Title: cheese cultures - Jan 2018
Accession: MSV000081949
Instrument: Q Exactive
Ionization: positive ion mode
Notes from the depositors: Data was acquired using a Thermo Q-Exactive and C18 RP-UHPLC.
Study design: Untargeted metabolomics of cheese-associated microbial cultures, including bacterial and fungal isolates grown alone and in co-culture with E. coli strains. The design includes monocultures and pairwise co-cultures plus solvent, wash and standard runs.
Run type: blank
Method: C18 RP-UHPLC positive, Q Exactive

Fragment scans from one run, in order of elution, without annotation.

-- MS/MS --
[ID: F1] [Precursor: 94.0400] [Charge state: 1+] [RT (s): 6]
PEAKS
56.9651[5],
71.0293[100],
72.0280[4],
80.0345[23],
94.0399[12]

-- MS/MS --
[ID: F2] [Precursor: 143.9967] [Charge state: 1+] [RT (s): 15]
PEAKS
79.0179[7],
84.9597[100],
88.0230[6],
97.0075[14],
102.0218[4],
102.9702[19],
120.0235[54],
120.9806[7],
121.9661[6],
122.0191[70]

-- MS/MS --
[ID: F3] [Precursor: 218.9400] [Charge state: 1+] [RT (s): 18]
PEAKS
74.9679[5],
84.9600[7],
86.0963[5],
131.0018[8],
149.0124[45],
167.0232[6],
168.0798[5],
177.0068[22],
200.9257[100],
201.9242[6]

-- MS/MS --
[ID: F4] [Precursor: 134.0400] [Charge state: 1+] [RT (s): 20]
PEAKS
56.9653[7],
78.9970[9],
84.9598[31],
93.0125[5],
97.0076[41],
102.0129[8],
102.9704[5],
111.0232[77],
120.0236[100],
134.0392[48]

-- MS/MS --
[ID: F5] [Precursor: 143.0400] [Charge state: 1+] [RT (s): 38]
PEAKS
70.0128[6],
78.9971[4],
79.0180[32],
84.9598[86],
88.0232[18],
97.0076[20],
102.0130[7],
102.9702[17],
120.0235[100],
120.9807[6]

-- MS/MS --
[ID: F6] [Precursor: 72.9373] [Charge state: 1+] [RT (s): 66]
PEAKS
53.0390[4],
55.0547[100],
55.9349[10],
56.0580[5],
57.0578[27],
72.9373[84]

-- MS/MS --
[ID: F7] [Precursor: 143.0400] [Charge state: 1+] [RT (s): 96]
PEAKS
72.9373[5],
79.0180[16],
84.9597[93],
88.0231[10],
97.0075[17],
102.0129[9],
102.9701[18],
113.9636[5],
120.0235[100],
120.9806[8]

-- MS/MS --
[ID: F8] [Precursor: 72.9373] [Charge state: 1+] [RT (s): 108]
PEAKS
55.0547[100],
55.9349[14],
56.0580[6],
57.0577[24],
72.9373[85]

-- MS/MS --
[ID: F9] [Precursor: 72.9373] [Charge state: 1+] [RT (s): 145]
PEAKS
55.0547[100],
55.9349[11],
56.0580[6],
57.0577[22],
72.9373[78]

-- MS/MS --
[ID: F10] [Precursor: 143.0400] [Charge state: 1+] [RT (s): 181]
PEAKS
79.0180[4],
84.9598[78],
97.0076[18],
102.0130[8],
102.9702[15],
120.0236[100],
120.9808[6]

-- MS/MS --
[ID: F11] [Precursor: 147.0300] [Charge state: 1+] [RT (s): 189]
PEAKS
88.9523[21],
97.0075[51],
120.0236[26],
122.0192[33],
123.0225[14],
123.9643[59],
124.0149[100],
128.9506[46],
130.0079[27],
130.0287[15]

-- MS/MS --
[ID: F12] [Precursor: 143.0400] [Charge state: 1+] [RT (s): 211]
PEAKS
56.9652[5],
70.0128[12],
79.0179[69],
84.9597[66],
88.0231[36],
97.0075[19],
102.0129[7],
102.9701[13],
120.0234[100],
120.9806[5]
